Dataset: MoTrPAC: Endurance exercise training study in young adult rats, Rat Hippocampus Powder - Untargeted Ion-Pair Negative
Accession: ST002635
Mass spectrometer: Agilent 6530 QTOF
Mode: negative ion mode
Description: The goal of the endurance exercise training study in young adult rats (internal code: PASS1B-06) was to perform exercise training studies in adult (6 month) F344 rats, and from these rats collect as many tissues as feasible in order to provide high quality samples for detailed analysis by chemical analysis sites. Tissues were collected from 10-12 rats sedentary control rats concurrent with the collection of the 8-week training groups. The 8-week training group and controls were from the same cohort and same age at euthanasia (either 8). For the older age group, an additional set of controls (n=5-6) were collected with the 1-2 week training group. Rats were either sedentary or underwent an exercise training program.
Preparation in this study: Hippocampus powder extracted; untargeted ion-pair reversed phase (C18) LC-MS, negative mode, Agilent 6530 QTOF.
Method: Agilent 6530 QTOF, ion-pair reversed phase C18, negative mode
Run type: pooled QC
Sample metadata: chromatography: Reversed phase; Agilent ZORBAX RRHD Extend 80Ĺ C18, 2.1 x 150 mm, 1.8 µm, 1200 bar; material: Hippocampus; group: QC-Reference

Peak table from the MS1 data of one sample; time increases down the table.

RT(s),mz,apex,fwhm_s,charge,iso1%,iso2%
78,132.923,2.2e3,5,-,-,-
78,1130.181,1.8e3,4,-,-,-
78,1012.238,1.8e3,5,-,-,-
78,911.134,1.7e3,5,-,-,-
78,115.921,1.6e3,6,-,-,-
78,242.960,1.6e3,6,-,-,-
78,793.192,1.2e3,7,-,-,-
78,99.926,1.1e3,6,-,-,-
78,894.289,1.1e3,4,-,-,-
78,872.214,9.5e2,4,-,-,-
78,902.132,8.3e2,4,-,-,-
78,663.102,7.5e2,4,-,-,-
79,432.130,2.5e3,7,-,-,-
79,636.179,2.3e3,4,-,-,-
79,777.117,1.6e3,4,-,-,-
79,276.986,1.4e3,5,-,-,-
79,543.163,1.2e3,7,-,-,-
79,1042.204,1.1e3,4,-,-,-
79,427.128,1.1e3,6,-,-,-
79,346.093,1.1e3,6,-,-,-
79,536.090,9.6e2,5,-,-,-
79,769.281,8.2e2,4,-,-,-
80,554.159,2.5e3,3,-,-,-
80,507.148,1.3e3,5,-,-,-
80,474.113,9.0e2,6,-,-,-
80,761.190,8.8e2,4,-,-,-
81,452.138,2.4e3,5,-,-,-
81,628.177,1.4e3,5,-,-,-
81,702.168,9.8e2,4,-,-,-
81,708.220,7.6e2,4,-,-,-
82,59.015,8.9e2,13,-,-,-
82,466.124,7.3e2,7,-,-,-
82,665.219,7.1e2,4,-,-,-
82,790.233,6.8e2,6,-,-,-
84,1079.941,7.5e2,8,1,76,-
85,173.094,1.1e3,6,-,-,-
86,486.077,1.4e3,14,-,-,-
86,323.079,1.3e3,5,-,-,-
86,1051.948,1.2e3,13,1,46,-
86,304.073,7.5e2,12,-,-,-
87,605.116,1.8e3,15,-,-,-
87,647.161,1.3e3,12,-,-,-
87,78.960,1.2e3,19,-,-,-
87,643.061,9.4e2,14,-,-,-
88,494.120,9.5e2,9,-,-,-
88,611.142,7.5e2,13,-,-,-
89,649.084,1.6e3,6,-,-,-
89,279.072,1.3e3,12,-,-,-
89,1149.109,7.8e2,7,-,-,-
90,649.079,1.8e3,13,-,-,-
90,669.144,1.5e3,11,-,-,-
90,243.063,1.3e3,5,-,-,-
90,1094.114,1.2e3,13,-,-,-
90,260.148,1.2e3,4,-,-,-
90,623.001,1.1e3,15,-,-,-
90,296.135,1.1e3,7,-,-,-
90,832.141,1.1e3,14,-,-,-
90,255.134,1.0e3,8,-,-,-
90,909.140,9.8e2,14,-,-,-
90,377.041,8.7e2,7,-,-,-
90,1152.133,8.1e2,7,-,-,-
90,597.102,8.0e2,6,-,-,-
90,1136.157,7.3e2,12,-,-,-
90,506.145,7.0e2,7,-,-,-
90,320.075,6.8e2,7,-,-,-
91,790.098,1.8e3,14,-,-,-
91,116.073,1.5e3,9,-,-,-
91,198.074,1.4e3,10,-,-,-
91,1154.044,1.3e3,13,-,-,-
91,810.165,1.2e3,10,-,-,-
91,973.163,1.1e3,11,-,-,-
91,1114.175,8.8e2,11,-,-,-
91,222.015,8.6e2,16,-,-,-
91,1088.098,7.9e2,10,-,-,-
91,929.197,7.7e2,12,-,-,-
91,1003.007,7.5e2,11,-,-,-
91,1092.198,7.0e2,13,-,-,-
92,281.031,1.7e3,14,-,-,-
92,812.081,1.3e3,17,-,-,-
92,466.014,1.1e3,14,-,-,-
92,951.176,9.9e2,10,-,-,-
92,788.182,9.4e2,9,-,-,-
92,991.046,9.2e2,15,-,-,-
92,911.051,9.1e2,10,-,-,-
92,867.091,7.4e2,13,-,-,-
92,965.998,7.1e2,15,-,-,-
92,925.099,7.0e2,13,-,-,-
92,158.939,6.8e2,12,-,-,-
93,627.098,2.1e3,13,-,-,-
93,806.064,1.3e3,15,-,-,-
93,828.047,1.2e3,10,-,-,-
93,665.046,1.0e3,12,-,-,-
93,1013.028,7.7e2,12,-,-,-
93,1174.109,7.4e2,7,-,-,-
93,599.056,7.1e2,5,-,-,-
93,1148.036,7.0e2,9,-,-,-
93,1133.985,6.7e2,9,-,-,-
94,768.117,1.8e3,13,-,-,-
94,969.065,1.5e3,12,-,-,-
94,931.111,1.2e3,13,-,-,-
94,585.050,1.1e3,16,-,-,-
94,1132.066,9.7e2,12,-,-,-
94,1116.091,8.0e2,6,-,-,-
94,1130.143,6.8e2,9,-,-,-
95,953.099,1.3e3,14,-,-,-
95,1110.080,1.2e3,12,-,-,-
95,807.987,1.1e3,13,-,-,-
95,970.984,9.9e2,11,-,-,-
95,975.079,9.8e2,14,-,-,-
95,1193.087,7.7e2,11,-,-,-
95,989.125,7.5e2,5,-,-,-
95,726.069,7.3e2,8,-,-,-
95,784.083,6.8e2,14,-,-,-
96,444.032,2.0e3,13,-,-,-
96,464.098,1.8e3,14,-,-,-
96,792.020,1.0e3,7,-,-,-
96,949.001,1.0e3,11,-,-,-
96,239.938,1.0e3,13,-,-,-
96,786.001,1.0e3,17,-,-,-
96,644.983,9.7e2,21,-,-,-
96,1009.026,9.7e2,15,-,-,-
96,764.017,9.4e2,13,-,-,-
96,1072.135,9.3e2,14,1,50,-
96,1046.051,7.9e2,5,-,-,-
96,1105.990,7.5e2,9,-,-,-
96,1030.087,7.5e2,11,-,-,-
96,824.037,7.1e2,6,-,-,-
96,964.972,7.0e2,10,-,-,-
97,303.014,2.4e3,5,-,-,-
97,607.033,1.3e3,14,-,-,-
97,194.906,1.0e3,23,-,-,-
97,770.036,1.0e3,11,-,-,-
97,629.014,9.6e2,14,-,-,-
97,742.032,8.7e2,11,-,-,-
97,1111.999,6.9e2,14,-,-,-
97,1090.014,6.9e2,11,-,-,-
98,748.050,1.1e3,13,-,-,-
98,601.018,1.0e3,9,-,-,-
98,383.096,8.5e2,15,-,-,-
98,1050.150,8.2e2,17,-,-,-
100,662.960,7.0e2,12,-,-,-
101,482.980,9.9e2,8,-,-,-
101,118.927,9.2e2,12,-,-,-
101,400.981,9.0e2,8,-,-,-
101,576.942,7.4e2,9,-,-,-
102,243.062,1.4e3,13,-,-,-
102,134.895,8.4e2,14,-,-,-
102,401.984,7.0e2,11,-,-,-
104,111.021,1.9e3,11,-,-,-
104,565.995,1.0e3,18,-,-,-
104,577.946,8.7e2,10,-,-,-
105,491.014,7.3e2,7,-,-,-
106,117.929,1.5e3,14,-,-,-
106,61.990,1.1e3,10,-,-,-
106,572.014,9.3e2,11,-,-,-
106,553.046,7.5e2,10,-,-,-
106,1039.931,7.2e2,6,-,-,-
107,477.066,1.4e3,7,-,-,-
107,148.044,1.3e3,7,-,-,-
107,488.013,1.3e3,9,-,-,-
107,375.134,1.2e3,6,-,-,-
107,114.935,9.9e2,15,-,-,-
107,490.014,8.2e2,8,-,-,-
107,681.968,7.7e2,12,-,-,-
107,659.949,7.5e2,22,-,-,-
108,230.047,1.5e3,10,-,-,-
108,558.062,1.1e3,5,-,-,-
108,577.036,1.0e3,8,-,-,-
108,701.944,6.9e2,7,-,-,-
109,470.039,1.5e3,11,-,-,-
109,645.998,1.4e3,13,-,-,-
109,559.069,1.1e3,10,-,-,-
109,512.024,9.5e2,11,-,-,-
109,483.990,8.3e2,30,-,-,-
109,506.008,8.2e2,6,-,-,-
110,546.024,1.2e3,13,-,-,-
110,570.014,1.2e3,12,-,-,-
110,594.029,9.8e2,6,-,-,-
110,670.014,8.9e2,12,-,-,-
110,652.015,8.3e2,9,-,-,-
110,809.998,7.6e2,7,-,-,-
110,778.931,7.3e2,11,-,-,-
111,552.042,1.1e3,15,-,-,-
111,481.993,9.9e2,8,-,-,-
111,642.979,8.3e2,7,-,-,-
111,665.973,7.9e2,14,-,-,-
111,763.963,7.1e2,9,-,-,-
112,563.997,1.1e3,10,-,-,-
112,605.982,7.9e2,14,-,-,-
113,647.992,9.9e2,23,-,-,-
113,727.997,9.4e2,11,-,-,-
113,599.964,8.8e2,11,-,-,-
113,805.985,8.6e2,9,-,-,-
114,1062.019,1.7e3,6,-,-,-
114,1079.942,1.5e3,4,-,-,-
114,1035.930,1.3e3,14,-,-,-
114,681.957,8.5e2,20,-,-,-
114,646.991,7.9e2,9,-,-,-
115,545.015,2.0e3,16,-,-,-
115,143.992,1.5e3,18,-,-,-
115,388.037,9.3e2,14,-,-,-
115,752.891,7.3e2,7,-,-,-
116,692.908,1.2e3,14,-,-,-
116,738.948,8.6e2,16,-,-,-
116,782.929,7.9e2,9,-,-,-
117,456.996,1.5e3,23,-,-,-
117,234.976,1.4e3,24,-,-,-
117,482.982,1.2e3,14,-,-,-
117,756.941,1.1e3,18,-,-,-
117,632.893,1.0e3,15,-,-,-
117,628.882,8.8e2,13,-,-,-
117,608.911,8.7e2,11,-,-,-
117,856.918,8.6e2,14,-,-,-
117,721.979,7.1e2,18,-,-,-
118,498.982,1.8e3,19,-,-,-
118,632.956,1.3e3,22,-,-,-
118,774.923,1.1e3,8,-,-,-
119,696.986,1.3e3,10,-,-,-
119,662.985,1.2e3,21,-,-,-
119,735.937,1.1e3,14,-,-,-
119,696.922,9.3e2,13,-,-,-
119,714.894,7.0e2,8,-,-,-
120,598.958,1.7e3,19,-,-,-
120,802.976,1.5e3,15,-,-,-
120,640.972,1.3e3,14,-,-,-
120,674.937,1.2e3,10,1,58,67
120,374.993,1.2e3,23,-,-,-
120,639.976,1.2e3,22,-,-,-
120,627.018,1.2e3,18,-,-,-
120,680.963,1.1e3,23,-,-,-
120,479.007,1.1e3,6,-,-,-
120,734.928,1.1e3,21,-,-,-
120,476.964,9.8e2,11,-,-,-
120,532.929,8.5e2,13,-,-,-
120,716.888,8.4e2,16,-,-,-
120,741.945,8.3e2,15,-,-,-
120,636.885,7.8e2,12,-,-,-
120,594.934,7.1e2,9,-,-,-
120,135.031,6.8e2,8,-,-,-
121,580.986,1.7e3,13,-,-,-
121,656.954,1.6e3,23,-,-,-
121,662.990,1.4e3,9,-,-,-
121,576.940,1.3e3,11,-,-,-
121,634.884,1.1e3,15,-,-,-
121,658.938,1.1e3,8,-,-,-
121,732.939,1.0e3,13,-,-,-
121,682.955,9.7e2,14,-,-,-
121,559.971,9.3e2,6,-,-,-
121,785.005,7.9e2,11,-,-,-
121,414.976,7.0e2,6,-,-,-
121,645.983,6.7e2,7,-,-,-
122,539.000,2.6e3,15,-,-,-
122,474.969,1.8e3,19,-,-,-
122,562.987,1.7e3,22,1,47,-
122,574.954,1.6e3,11,-,-,-
122,616.928,1.4e3,9,-,-,-
122,516.955,1.3e3,19,-,-,-
122,505.001,1.3e3,22,-,-,-
122,722.971,1.2e3,11,-,-,-
122,774.913,1.0e3,8,-,-,-
122,644.989,9.8e2,17,-,-,-
122,762.964,9.3e2,19,-,-,-
122,816.927,9.2e2,14,1,70,-
122,618.917,8.6e2,7,-,-,-
122,920.946,8.6e2,7,-,-,-
122,794.897,8.6e2,9,-,-,-
122,557.975,7.0e2,12,-,-,-
123,621.000,2.6e3,14,-,-,-
123,480.985,2.2e3,18,-,-,-
123,703.001,1.8e3,15,-,-,-
123,299.007,1.3e3,19,-,-,-
123,796.958,1.2e3,15,-,-,-
123,614.929,1.2e3,17,-,-,-
123,650.931,1.2e3,22,-,-,-
123,740.943,1.0e3,15,-,-,-
123,822.945,1.0e3,10,-,-,-
123,422.997,9.8e2,26,-,-,-
123,552.887,9.4e2,14,-,-,-
123,896.951,8.4e2,9,-,-,-
123,776.915,6.8e2,8,-,-,-
124,558.969,1.5e3,20,-,-,-
124,640.968,1.4e3,14,-,-,-
124,658.944,1.4e3,16,-,-,-
124,592.939,1.2e3,20,-,-,-
124,550.889,1.2e3,10,-,-,-
124,698.928,1.1e3,14,-,-,-
124,510.931,1.0e3,13,-,-,-
124,490.964,9.9e2,7,-,-,-
124,614.919,9.9e2,10,-,-,-
124,600.953,9.6e2,13,-,-,-
124,772.916,9.5e2,11,-,-,-
124,832.919,9.0e2,10,-,-,-
124,744.990,8.7e2,14,-,-,-
125,720.976,2.2e3,18,-,-,-
125,716.949,1.2e3,9,-,-,-
125,642.984,8.0e2,6,-,-,-
126,778.987,8.2e2,9,-,-,-
127,217.003,2.0e3,22,-,-,-
127,381.010,1.2e3,16,-,-,-
127,146.966,1.0e3,11,-,-,-
127,678.027,1.0e3,4,-,-,-
128,442.043,6.8e2,5,-,-,-
129,180.066,1.9e3,11,-,-,-
129,698.096,7.7e2,4,-,-,-
130,491.132,1.8e3,11,-,-,-
130,570.055,9.8e2,5,-,-,-
130,509.103,9.6e2,6,-,-,-
130,114.934,7.9e2,7,-,-,-
130,208.985,7.4e2,6,-,-,-
131,409.129,1.8e3,8,-,-,-
131,629.152,1.6e3,22,-,-,-
131,333.144,1.5e3,4,-,-,-
131,497.151,1.3e3,8,-,-,-
131,568.226,1.3e3,9,-,-,-
131,708.142,7.2e2,7,-,-,-
132,562.206,1.8e3,7,-,-,-
132,486.222,1.7e3,6,-,-,-
132,480.201,1.5e3,10,-,-,-
132,215.066,1.5e3,6,-,-,-
132,236.004,1.1e3,9,-,-,-
132,513.115,9.8e2,8,-,-,-
132,769.162,8.4e2,9,-,-,-
132,677.124,8.4e2,5,-,-,-
133,644.209,1.3e3,9,-,-,-
133,612.194,1.3e3,10,-,-,-
133,530.191,9.4e2,8,-,-,-
133,467.046,8.3e2,8,-,-,-
133,673.107,7.6e2,6,-,-,-
133,591.105,6.8e2,7,-,-,-
134,446.067,1.5e3,15,-,-,-
134,687.157,1.2e3,8,-,-,-
134,459.121,1.1e3,7,-,-,-
134,558.077,9.4e2,8,-,-,-
134,640.087,8.8e2,12,-,-,-
134,735.086,7.6e2,4,-,-,-
134,749.092,6.8e2,8,-,-,-
135,720.979,8.2e2,5,-,-,-
136,458.102,1.8e3,22,-,-,-
136,464.037,1.7e3,10,-,-,-
136,630.040,1.1e3,13,-,-,-
136,741.101,7.0e2,10,-,-,-
137,710.048,1.4e3,14,-,-,-
137,288.076,1.4e3,24,-,-,-
137,621.013,1.4e3,7,-,-,-
137,806.000,1.1e3,7,-,-,-
137,374.993,9.3e2,5,-,-,-
137,632.963,7.9e2,6,-,-,-
137,732.930,7.8e2,6,-,-,-
138,528.069,2.1e3,22,-,-,-
138,470.056,1.9e3,25,-,-,-
138,646.025,1.1e3,12,-,-,-
139,552.060,2.3e3,28,-,-,-
139,370.080,2.2e3,19,-,-,-
139,799.100,1.1e3,15,-,-,-
139,641.125,8.0e2,7,-,-,-
139,631.154,7.5e2,12,-,-,-
140,99.926,1.6e3,36,-,-,-
140,681.145,1.3e3,24,-,-,-
140,787.140,1.2e3,16,-,-,-
140,472.054,1.2e3,20,-,-,-
141,529.176,2.5e3,18,-,-,-
141,459.126,2.5e3,10,-,-,-
141,699.116,1.8e3,24,-,-,-
141,611.176,1.5e3,7,-,-,-
141,812.185,1.5e3,6,-,-,-
141,388.053,1.1e3,15,-,-,-
141,376.098,1.1e3,22,-,-,-
141,517.038,1.1e3,7,-,-,-
141,621.127,8.9e2,17,-,-,-
141,637.085,8.2e2,10,-,-,-
142,689.295,2.3e3,6,-,-,-
142,601.268,2.0e3,6,-,-,-
142,852.194,1.7e3,9,-,-,-
142,423.083,1.7e3,8,-,-,-
142,670.215,1.7e3,12,-,-,-
142,696.275,1.7e3,9,-,-,-
142,705.135,1.5e3,15,-,-,-
142,454.216,1.5e3,6,-,-,-
142,729.234,1.5e3,6,-,-,-
142,417.065,1.5e3,5,-,-,-
142,535.198,1.3e3,21,-,-,-
142,720.268,1.3e3,5,-,-,-
142,772.189,1.1e3,8,-,-,-
142,841.258,9.8e2,9,-,-,-
142,635.088,7.9e2,8,-,-,-
143,747.306,2.3e3,5,-,-,-
143,623.132,2.3e3,22,-,-,-
143,549.215,2.2e3,8,-,-,-
143,380.177,2.0e3,9,-,-,-
143,277.084,2.0e3,7,-,-,-
143,215.065,1.9e3,9,-,-,-
143,771.300,1.8e3,6,-,-,-
143,607.293,1.8e3,7,-,-,-
143,606.268,1.8e3,13,-,-,-
143,472.125,1.7e3,11,-,-,-
143,753.326,1.7e3,8,-,-,-
143,371.187,1.6e3,7,-,-,-
143,588.109,1.4e3,8,-,-,-
143,558.163,1.4e3,5,-,-,-
143,461.121,1.3e3,10,-,-,-
